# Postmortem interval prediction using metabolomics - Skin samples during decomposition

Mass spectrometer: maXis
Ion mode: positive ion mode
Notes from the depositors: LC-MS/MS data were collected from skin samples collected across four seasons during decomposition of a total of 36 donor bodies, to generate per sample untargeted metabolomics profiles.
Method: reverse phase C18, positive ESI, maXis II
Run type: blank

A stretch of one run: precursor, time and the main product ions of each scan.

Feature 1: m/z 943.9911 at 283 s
{"mass": [147.852,151.101,175.098,197.012,229.937,233.083,252.144,301.265,330.988,365.138,424.803,435.057,455.121,527.092,547.142,574.721,644.827,655.158,685.466,695.145,709.034,730.928,790.025,797.017,809.935,811.499,930.535,943.991],
 "h": [5.6,5.6,21.4,13.0,5.6,20.1,5.9,17.3,5.6,10.5,7.7,10.5,16.7,14.6,14.2,12.1,16.4,9.6,12.1,8.7,10.5,10.5,15.5,10.8,13.6,7.7,8.7,100.0]}

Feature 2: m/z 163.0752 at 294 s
{"mass": [104.999,105.032,145.076,148.904,163.072],
 "h": [6.0,22.5,5.1,1.4,100.0]}

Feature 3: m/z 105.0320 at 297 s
{"mass": [105.012,105.032,105.072],
 "h": [46.3,100.0,18.8]}

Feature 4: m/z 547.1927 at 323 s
{"mass": [75.020,111.121,160.985,233.038,233.076,234.064,277.069,337.104,337.994,338.100,513.150],
 "h": [2.6,2.7,2.1,3.0,20.3,2.7,2.8,100.0,2.8,23.5,2.4]}

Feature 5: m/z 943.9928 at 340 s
{"mass": [198.864,207.812,223.071,229.744,269.240,316.877,322.924,337.119,349.905,381.732,419.117,420.907,436.263,441.710,520.678,565.972,628.958,679.105,698.938,740.955,762.864,812.016,942.150,944.006],
 "h": [14.1,4.7,25.6,7.7,7.7,21.4,28.6,12.0,8.1,7.7,15.8,6.4,7.7,7.7,7.7,11.1,13.7,20.9,15.4,5.6,8.1,15.8,17.5,100.0]}

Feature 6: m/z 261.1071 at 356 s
{"mass": [153.089,170.140,243.774],
 "h": [94.7,100.0,94.7]}

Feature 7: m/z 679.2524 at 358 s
{"mass": [337.046,337.103,338.064,338.104,339.112,365.027,365.134,366.083,366.138,367.113],
 "h": [3.5,67.2,2.3,11.2,2.3,2.7,100.0,2.2,21.1,2.8]}

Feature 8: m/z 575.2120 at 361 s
{"mass": [231.059,233.057,233.078,261.103,271.209,296.209,337.005,337.103,338.077,338.104,361.009,363.012,365.016,365.062,365.135,366.134,366.990,367.150,387.860,395.172,416.845,481.476,529.966,541.154,547.598,550.468,557.275],
 "h": [7.2,8.7,16.1,46.0,3.9,3.9,10.2,100.0,11.8,16.6,2.8,6.3,21.1,10.0,94.5,48.6,4.1,16.6,4.4,8.7,3.9,3.9,8.1,11.1,5.0,5.2,7.0]}

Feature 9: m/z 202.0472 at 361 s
{"mass": [155.969,158.851,170.116,174.058,183.097,185.094],
 "h": [48.6,24.3,100.0,44.6,67.6,40.5]}

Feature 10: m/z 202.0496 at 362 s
{"mass": [76.418,126.674,160.607,202.050],
 "h": [3.0,3.0,3.0,100.0]}

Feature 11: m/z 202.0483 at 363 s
{"mass": [198.293,202.045],
 "h": [4.1,100.0]}

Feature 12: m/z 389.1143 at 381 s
{"mass": [113.124,149.025,150.023,163.071,167.020,207.035,223.023,223.059,224.038,224.070,225.047,227.037,245.972,265.011,267.029,268.991,284.906,287.124,290.965,297.085,299.049,300.058,301.044,329.015,351.046,353.243,355.032,365.064],
 "h": [21.8,19.5,24.1,24.1,26.9,19.1,18.7,100.0,20.6,13.6,20.2,15.2,18.7,19.8,24.5,21.4,19.5,14.8,19.8,44.4,35.4,45.9,33.9,14.0,15.6,15.6,19.8,17.1]}

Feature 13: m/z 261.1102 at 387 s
{"mass": [245.133,261.110],
 "h": [8.0,100.0]}

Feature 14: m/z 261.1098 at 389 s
{"mass": [120.083,186.094,261.109],
 "h": [11.0,4.5,100.0]}

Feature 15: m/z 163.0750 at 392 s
{"mass": [105.038,163.074],
 "h": [22.6,100.0]}

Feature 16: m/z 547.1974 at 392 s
{"mass": [223.089,231.105,233.074,234.077,235.100,246.921,268.983,282.235,332.000,336.993,337.104,338.106,339.115,341.040,350.039,371.085,397.051,513.175,545.331],
 "h": [4.6,4.5,20.6,4.6,3.3,3.4,5.9,4.7,2.9,6.1,100.0,20.7,6.7,4.7,4.5,4.7,3.3,4.0,2.7]}

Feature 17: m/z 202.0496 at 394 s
{"mass": [123.081,137.144,153.990,154.992,202.046],
 "h": [12.2,4.5,9.9,10.2,100.0]}

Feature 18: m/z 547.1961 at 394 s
{"mass": [163.083,175.040,233.052,233.085,307.020,311.179,336.228,337.023,337.102,337.415,338.051,338.085,338.109,340.116,341.986,355.124,391.036,500.422,513.179],
 "h": [4.9,5.9,4.8,6.9,3.3,5.7,2.2,8.7,100.0,2.6,8.0,15.2,10.9,4.3,2.2,6.3,3.8,4.4,3.9]}

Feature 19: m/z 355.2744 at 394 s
{"mass": [97.052,247.204,247.756,272.169,288.927,331.247,331.302,349.893,353.071],
 "h": [59.5,15.5,47.4,37.9,39.7,33.6,100.0,15.5,30.2]}

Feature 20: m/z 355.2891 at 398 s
{"mass": [191.060,234.161,265.227,279.236,331.298,332.297,353.015],
 "h": [64.6,100.0,48.1,43.1,49.4,60.8,46.8]}

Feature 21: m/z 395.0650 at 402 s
{"mass": [82.930,120.090,219.989,264.835,269.868,308.985,328.397,331.189,335.651,336.931,337.105,338.085,338.112,338.151,338.274,371.173,374.936,393.183],
 "h": [10.0,4.2,4.2,4.0,4.0,2.4,4.0,8.0,5.8,6.6,100.0,7.5,22.6,9.3,4.2,6.9,7.3,7.5]}

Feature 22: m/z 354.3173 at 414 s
{"mass": [85.093,131.091,147.068,150.100,222.036,331.275,331.305,333.312,349.308,352.253,352.350,354.321],
 "h": [63.7,27.5,20.9,54.9,78.0,46.1,100.0,51.7,39.6,50.5,23.1,67.0]}

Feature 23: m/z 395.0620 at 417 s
{"mass": [221.814,260.816,336.857,336.921,337.103,337.341,337.403,338.060,338.094,353.298],
 "h": [12.6,8.7,6.8,5.3,100.0,10.6,6.3,21.3,28.5,18.4]}

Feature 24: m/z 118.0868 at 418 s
{"mass": [96.979,118.085],
 "h": [18.5,100.0]}

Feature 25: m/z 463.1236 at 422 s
{"mass": [149.046,167.052,207.032,223.062,224.058,225.041,226.014,227.025,267.012,268.973,269.000,281.040,281.068,282.994,284.016,285.014,286.000,297.081,298.068,299.059,300.057,301.057,355.069,356.023,356.058,371.075,371.102,373.112],
 "h": [15.1,28.9,18.9,100.0,44.6,56.7,10.2,17.2,11.3,10.6,10.2,12.7,10.4,11.9,11.3,22.9,10.4,46.3,13.4,69.0,17.6,16.3,21.4,11.9,17.6,17.4,18.7,11.5]}

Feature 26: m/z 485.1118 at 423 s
{"mass": [147.977,150.945,225.055,227.029,252.851,298.099,321.235,329.877,366.036,366.090,373.091,391.304,409.054,482.245,483.184,485.112],
 "h": [3.9,3.9,6.2,6.9,3.9,9.0,7.3,3.9,3.9,10.8,5.4,3.9,15.3,6.0,7.3,100.0]}

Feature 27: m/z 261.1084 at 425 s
{"mass": [174.200,227.971],
 "h": [100.0,100.0]}

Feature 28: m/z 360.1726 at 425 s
{"mass": [105.032,149.065,163.031,163.079,164.048,164.077,164.968,247.038,344.119],
 "h": [15.1,15.3,13.2,100.0,12.7,33.5,3.5,12.7,14.4]}

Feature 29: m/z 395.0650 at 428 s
{"mass": [250.022,255.142,268.247,271.188,327.221,334.174,337.055,337.110,337.185,339.118,353.290],
 "h": [6.6,5.2,6.6,6.2,17.3,9.3,45.0,100.0,14.2,11.4,14.9]}

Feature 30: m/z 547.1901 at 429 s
{"mass": [92.958,169.082,233.064,233.086,234.084,258.119,288.848,327.139,336.973,337.106,338.110,339.086,407.067,431.250,487.278,509.027],
 "h": [2.4,2.4,8.5,8.4,8.8,2.6,6.6,2.4,10.7,100.0,28.1,7.2,4.6,2.4,5.1,3.4]}

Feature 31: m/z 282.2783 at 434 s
{"mass": [97.101,99.120,100.082,114.092,152.128,171.140,177.165,181.189,185.160,191.110,247.246,250.972,265.139,265.229,265.255],
 "h": [64.7,46.6,51.7,75.0,47.4,38.8,45.7,31.0,50.0,31.0,100.0,50.0,31.0,32.8,56.1]}

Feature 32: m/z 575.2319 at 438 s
{"mass": [133.990,160.988,191.076,192.984,200.952,243.119,244.865,261.108,263.133,337.014,337.101,338.097,339.173,362.789,365.070,365.117,366.069,366.149,367.010,367.126,408.467,434.084,491.441,573.049],
 "h": [14.5,19.2,6.4,14.5,21.7,23.4,29.8,30.6,20.4,18.7,70.2,12.8,5.1,5.1,17.9,100.0,25.5,27.7,6.0,13.6,7.7,14.0,8.1,20.8]}

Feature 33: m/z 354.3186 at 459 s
{"mass": [79.020,92.002,103.050,111.062,131.082,162.013,191.152,218.871,218.903,219.143,222.059,226.945,231.134,296.026,304.330,313.306,319.071,331.189,331.221,331.298,332.245,332.306,333.287,354.319],
 "h": [22.1,6.2,24.2,17.3,21.1,11.8,13.8,17.7,20.8,10.0,16.6,19.4,13.8,6.2,8.0,11.4,14.2,15.2,17.3,83.4,18.3,15.2,10.4,100.0]}

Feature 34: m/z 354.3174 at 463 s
{"mass": [79.004,97.036,113.079,115.048,119.069,145.105,188.115,222.050,231.862,251.272,252.246,284.964,295.185,331.289,332.297,333.310,348.021,350.318,354.315],
 "h": [30.4,20.2,14.0,21.8,20.2,24.7,7.4,19.8,7.4,15.6,5.3,15.2,12.8,59.3,28.0,31.7,14.4,18.9,100.0]}

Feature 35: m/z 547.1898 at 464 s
{"mass": [233.080,234.079,235.125,276.820,290.000,305.121,335.162,337.105,337.289,338.074,338.105,339.085,339.129,367.136,443.912,491.297],
 "h": [26.4,14.1,5.1,2.4,8.4,4.9,3.1,100.0,2.4,23.0,10.8,4.5,2.2,4.3,2.4,4.3]}

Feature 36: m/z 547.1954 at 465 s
{"mass": [103.074,120.079,143.851,233.039,233.081,234.085,337.105,338.106],
 "h": [4.2,15.2,4.2,18.5,39.7,11.2,100.0,24.3]}

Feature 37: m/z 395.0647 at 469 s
{"mass": [82.948,125.027,166.999,225.153,247.950,329.999,337.098,338.047,338.126,353.226],
 "h": [17.1,21.1,5.6,17.7,5.6,11.8,100.0,15.8,23.3,5.6]}

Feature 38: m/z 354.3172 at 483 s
{"mass": [95.021,96.014,118.082,131.095,148.065,161.102,207.127,257.228,258.868,283.241,286.027,312.251,313.250,313.294,314.300,315.286,331.030,331.233,331.301,332.279,332.310,333.283,333.319,349.295,349.339,351.290,352.385,354.314],
 "h": [8.8,5.5,9.6,10.6,10.1,5.8,7.6,4.6,5.3,9.4,3.1,7.3,6.0,4.6,12.1,7.6,6.5,8.8,100.0,4.1,30.5,8.3,5.5,7.0,5.8,6.1,9.3,59.4]}

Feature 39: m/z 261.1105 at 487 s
{"mass": [109.919,184.089,193.119,219.829,236.251,254.212,261.110],
 "h": [4.5,11.5,13.5,10.2,4.5,4.5,100.0]}

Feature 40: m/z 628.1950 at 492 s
{"mass": [207.027,223.064,224.066,225.050,281.048,284.981,285.010,286.010,297.094,299.063,300.059,337.116,355.071,356.051,359.035,360.027,369.107,371.098,372.103,373.089,429.093,445.100,445.126,446.095,446.132,447.125,559.500,612.256],
 "h": [17.9,50.3,23.1,14.1,17.9,8.4,27.9,13.4,13.0,45.2,25.2,10.4,53.9,15.1,34.6,14.1,8.1,100.0,39.8,17.5,11.2,11.9,17.2,8.5,9.3,10.4,9.1,8.0]}

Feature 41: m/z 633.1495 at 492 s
{"mass": [222.983,223.003,223.069,225.072,227.036,286.001,299.067,301.050,315.095,320.057,323.182,337.083,337.114,355.068,356.079,357.071,371.103,372.080,372.108,373.086,374.084,430.927,431.094,445.129,446.062,517.096,596.133,633.149],
 "h": [3.5,3.2,8.9,4.4,3.1,2.8,7.0,6.5,3.2,2.8,3.3,2.8,3.6,3.5,3.1,11.0,7.0,5.7,3.5,6.9,7.7,3.2,2.8,7.4,2.8,2.8,2.8,100.0]}

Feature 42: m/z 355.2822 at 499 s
{"mass": [79.023,165.883,270.139,301.931,303.034,311.337,313.285,319.136,331.262,331.303,332.319,349.321,355.285],
 "h": [9.9,3.1,7.5,3.1,6.8,3.1,7.2,7.2,13.6,25.9,6.1,15.2,100.0]}

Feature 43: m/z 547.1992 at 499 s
{"mass": [183.187,233.077,236.102,294.102,305.137,311.293,336.821,337.014,337.103,338.105,529.377,530.476,544.489],
 "h": [4.5,19.8,11.1,9.5,8.0,12.1,6.0,10.1,100.0,30.4,9.5,3.3,7.0]}

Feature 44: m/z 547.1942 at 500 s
{"mass": [142.996,233.050,233.076,234.085,239.258,267.158,287.039,298.345,337.020,337.100,338.118,338.824,339.118,344.061,365.095,365.156,429.094,433.368,451.314,500.750,539.149,545.008],
 "h": [3.4,9.0,7.5,5.1,3.4,10.7,10.4,3.4,12.1,100.0,10.9,3.8,6.0,8.9,6.4,7.2,5.8,6.8,3.4,6.8,3.4,6.2]}

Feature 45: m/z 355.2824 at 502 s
{"mass": [217.073,217.096,223.061,243.847,353.082,353.178,353.717,355.279],
 "h": [12.7,5.0,14.7,4.5,17.5,10.0,3.5,100.0]}

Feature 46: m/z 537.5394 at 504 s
{"mass": [221.109,226.932,244.840,254.239,281.294,282.232,282.278,283.259,283.286,284.287,293.106,294.250,299.206,299.256,299.301,309.317,327.333,337.121,338.099,365.133,381.241,418.020,482.813,501.968,504.860,519.263,535.451,537.543],
 "h": [9.9,19.0,5.0,8.2,22.9,8.6,100.0,14.0,7.8,11.9,5.8,10.2,10.8,11.0,17.1,8.9,13.2,13.4,24.8,11.0,10.4,4.3,8.4,6.5,13.2,8.9,7.3,63.7]}

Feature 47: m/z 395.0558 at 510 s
{"mass": [85.103,155.048,191.171,289.010,294.219,313.900,337.073,337.110,338.050,338.122,343.899,356.876,393.186,393.304,393.327],
 "h": [17.1,9.8,4.5,13.4,4.5,4.8,62.7,100.0,12.1,12.8,4.5,4.5,8.8,10.3,12.3]}

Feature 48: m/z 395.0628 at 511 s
{"mass": [127.116,337.043,337.097,337.273,338.071,338.119,354.993,393.225,393.299],
 "h": [12.3,18.7,100.0,13.6,4.5,5.6,14.1,14.1,11.2]}

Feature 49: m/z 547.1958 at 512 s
{"mass": [169.209,216.861,229.042,231.081,233.072,234.089,235.126,295.887,313.324,320.911,337.068,337.102,338.070,338.110,363.261,365.131,463.827,545.481,545.516],
 "h": [4.9,15.0,15.5,10.9,12.4,13.4,10.1,15.5,5.7,4.7,64.8,100.0,12.9,27.6,10.1,13.4,11.1,11.4,10.3]}

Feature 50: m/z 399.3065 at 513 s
{"mass": [170.153,233.049,233.073,238.992,261.053,337.058,337.087,357.149,397.226,397.291,399.311],
 "h": [5.8,9.0,14.8,5.8,11.0,7.4,12.9,9.4,14.8,11.0,100.0]}

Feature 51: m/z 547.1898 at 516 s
{"mass": [183.219,203.052,233.078,251.132,307.169,319.985,337.102,338.099,339.104,428.211,434.845],
 "h": [8.8,11.5,20.3,9.4,10.6,8.6,100.0,20.3,5.4,3.8,7.1]}
